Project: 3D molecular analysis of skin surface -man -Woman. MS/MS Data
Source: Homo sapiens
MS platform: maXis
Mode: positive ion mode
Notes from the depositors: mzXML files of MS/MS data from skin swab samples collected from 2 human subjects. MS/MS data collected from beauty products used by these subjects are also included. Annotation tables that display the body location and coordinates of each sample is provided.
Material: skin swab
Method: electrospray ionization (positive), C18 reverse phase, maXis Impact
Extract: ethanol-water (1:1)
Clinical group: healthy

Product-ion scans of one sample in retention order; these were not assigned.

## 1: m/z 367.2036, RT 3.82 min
# DOMINANT (50-100%)
365.1381
# MAJOR (20-50%)
365.1902 251.1244
# MINOR (5-20%)
365.2308 349.2019 337.9538 312.7069 280.1279 201.1330 190.1268 143.0258 133.0631 123.1219 86.0677

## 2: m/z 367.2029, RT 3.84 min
# DOMINANT (50-100%)
365.1930 365.1351
# MAJOR (20-50%)
349.1982 251.1246
# MINOR (5-20%)
302.1923 292.1194 279.1527 219.0617 207.0786 155.0460 149.0773 145.0634 139.0712 110.9728

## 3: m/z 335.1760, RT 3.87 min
# DOMINANT (50-100%)
335.1808
# MAJOR (20-50%)
333.1981 333.1161 223.1340 221.0818 219.1738 211.1050 205.7805 165.1050 143.0544 136.1227 111.0840 96.9988
# MINOR (5-20%)
317.1859

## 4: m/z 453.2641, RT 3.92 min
# DOMINANT (50-100%)
451.2690 451.2402
# MAJOR (20-50%)
414.3638 403.4650 374.4463 328.2260 311.2022 299.0346 273.1791 263.1378 222.8781 149.0602 123.0821 105.0674

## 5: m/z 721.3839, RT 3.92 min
# DOMINANT (50-100%)
721.3777
# MAJOR (20-50%)
719.3833 719.2594 718.8644 712.5654 702.3958 681.1792 533.1361 437.2545 437.2171 429.1105 361.1884 352.2283 351.2093

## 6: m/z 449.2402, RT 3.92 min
# DOMINANT (50-100%)
447.2494 433.2268 416.3880 381.2205 377.2012 351.2168 305.1750 295.0760 265.1433 252.1296 223.1308 209.0450 150.9347 135.1235

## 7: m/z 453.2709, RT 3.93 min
# DOMINANT (50-100%)
451.2650
# MAJOR (20-50%)
451.2166 450.2772 433.2519 394.1091 341.1960 331.1100 326.1382 323.1688 253.1516 194.1215 167.1057 143.0496 107.0887

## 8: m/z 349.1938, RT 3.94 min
# DOMINANT (50-100%)
349.1968
# MAJOR (20-50%)
268.0911 237.1146 218.1464 191.0638 175.0662 135.0796
# MINOR (5-20%)
347.1685 333.1340 289.0996 222.1123 203.0145 185.1161 152.0175

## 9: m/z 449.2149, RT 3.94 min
# DOMINANT (50-100%)
449.2168 439.1922 431.2140 392.1518 360.2261 320.1275 245.0909 235.1206 200.1237 184.0750 109.0667
# MAJOR (20-50%)
406.1900 393.2292 125.0953

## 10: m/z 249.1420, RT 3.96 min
# DOMINANT (50-100%)
247.1143 236.1230 236.0892 217.0896 213.0790 207.8786 191.0612 177.0470 119.0898 109.0544 107.0846 102.0779 99.8977 99.0778

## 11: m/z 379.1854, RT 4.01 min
# DOMINANT (50-100%)
377.1932 361.1814 350.1956 349.1722 345.1781 331.2078 322.1819 273.1825 259.0919 245.1431 188.1150 187.1145 148.9728 107.0845

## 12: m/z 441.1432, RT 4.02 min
# DOMINANT (50-100%)
439.2652 439.2347 422.2162 421.2158 405.1941 339.1219 253.0882 252.0949 231.0064 183.1230 135.0472 121.1029 93.0737 87.1123

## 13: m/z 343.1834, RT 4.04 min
# DOMINANT (50-100%)
307.1806 171.0965 163.0737 155.1055 105.0342
# MAJOR (20-50%)
303.1964 299.1447 259.0854 243.1440 221.1048 205.0300 165.0511 149.0529 107.0525

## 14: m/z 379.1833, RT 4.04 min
# DOMINANT (50-100%)
377.2286 377.1866 359.1124 350.1806 219.0849 198.1407 107.0453
# MAJOR (20-50%)
361.1744 359.2557 265.1012 226.1047 179.0705 117.0739 109.0667

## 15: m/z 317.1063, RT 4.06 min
# DOMINANT (50-100%)
300.1231 298.6836 286.0684 284.1897 279.1625 275.0838 250.0984 247.0670 227.0594 157.1022 149.0612 125.9158 125.0975 105.8707

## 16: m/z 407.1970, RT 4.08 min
# DOMINANT (50-100%)
407.2023
# MAJOR (20-50%)
405.2598 405.2232 405.1784 385.6559 369.0816 309.1623 301.9432 268.1596
# MINOR (5-20%)
317.1715 252.1234 251.1248 163.0729 151.0326

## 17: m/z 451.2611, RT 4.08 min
# DOMINANT (50-100%)
451.2596
# MAJOR (20-50%)
449.2405 285.0932 265.1467 240.3035 233.1167 211.0991 209.0740 207.1044 168.1106 109.0293 106.0736
# MINOR (5-20%)
269.1350 260.1214

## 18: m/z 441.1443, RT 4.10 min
# DOMINANT (50-100%)
439.2264
# MAJOR (20-50%)
439.2695 425.2688 363.1068 361.6745 358.0009 267.1486 257.1384 223.1280 219.0794 171.1019 143.0020 133.0861 91.0590

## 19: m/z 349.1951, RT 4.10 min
# DOMINANT (50-100%)
349.1990
# MAJOR (20-50%)
347.1813 344.8788 332.2266 269.1873 235.2214 235.1298 219.7782 215.0942 209.2065 189.0663 157.0749
# MINOR (5-20%)
247.1111 132.0915

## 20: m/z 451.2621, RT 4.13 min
# DOMINANT (50-100%)
451.2655 449.2506
# MAJOR (20-50%)
338.1770
# MINOR (5-20%)
449.2006 434.2532 431.2332 407.2440 381.1857 259.9385 228.8125 209.0682 185.0457 173.0783 121.0657

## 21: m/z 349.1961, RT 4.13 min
# DOMINANT (50-100%)
349.1961
# MAJOR (20-50%)
347.1834 347.1458 304.1920 269.1252 235.1114 233.1576 211.1251 155.1054 139.0736 131.0777 107.0454
# MINOR (5-20%)
255.1279 216.0994

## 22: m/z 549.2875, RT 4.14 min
# DOMINANT (50-100%)
547.7854 547.2943 547.2527 524.1033 518.9943 511.3057 451.3971 419.1708 413.1171 405.1781 365.1385 323.2024 301.1725 295.1454

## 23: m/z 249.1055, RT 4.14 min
# DOMINANT (50-100%)
247.1423 242.1025 229.0925 220.1027 209.1056 208.1397 208.1154 172.0456 153.1312 143.0924 135.0393 123.0844 114.9325 107.0454

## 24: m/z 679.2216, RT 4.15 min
# DOMINANT (50-100%)
679.2314
# MAJOR (20-50%)
534.6402 524.6456 497.2405 451.0419 407.1998 395.1846 377.2246 365.1414 339.1403 336.1560 219.0528 161.0560 105.1389

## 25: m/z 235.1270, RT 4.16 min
# DOMINANT (50-100%)
235.1288
# MAJOR (20-50%)
233.1167 233.0762 215.0768 201.0596 193.1245 187.1064 165.0384 151.0571 150.0924 140.0399 137.0949 135.0565 91.0532

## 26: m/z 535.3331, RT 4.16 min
# DOMINANT (50-100%)
533.2783 533.1870 529.1548 519.1847 513.6170 468.2678 441.6859 421.2230 407.2511 390.6594 365.1308 296.1438 292.1635 199.1226

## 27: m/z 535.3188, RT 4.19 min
# DOMINANT (50-100%)
535.3151 533.3097 533.2807 519.2979
# MAJOR (20-50%)
532.3414 521.2636 446.0761 423.1654 349.3617 323.3225 307.1878 245.0814 194.7875 175.0397

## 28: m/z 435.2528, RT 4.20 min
# DOMINANT (50-100%)
433.2683 433.2247 374.2846 305.9334 251.1225 219.1411 183.0744
# MAJOR (20-50%)
419.2766 417.2461 409.7661 382.9011 289.1638 139.0735 108.9711

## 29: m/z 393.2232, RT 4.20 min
# DOMINANT (50-100%)
393.2255 391.2086
# MAJOR (20-50%)
390.9685 387.1776 374.2013 335.1093 334.7852 263.1023 241.8578 237.1114 233.1135 193.1161 159.1194 80.9805

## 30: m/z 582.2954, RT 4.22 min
# DOMINANT (50-100%)
582.3020 579.3598 579.3284 579.2885 267.1577 184.0740
# MAJOR (20-50%)
579.6742 542.6269 497.7866 479.1755 401.0661 356.1278 268.8151 249.1080
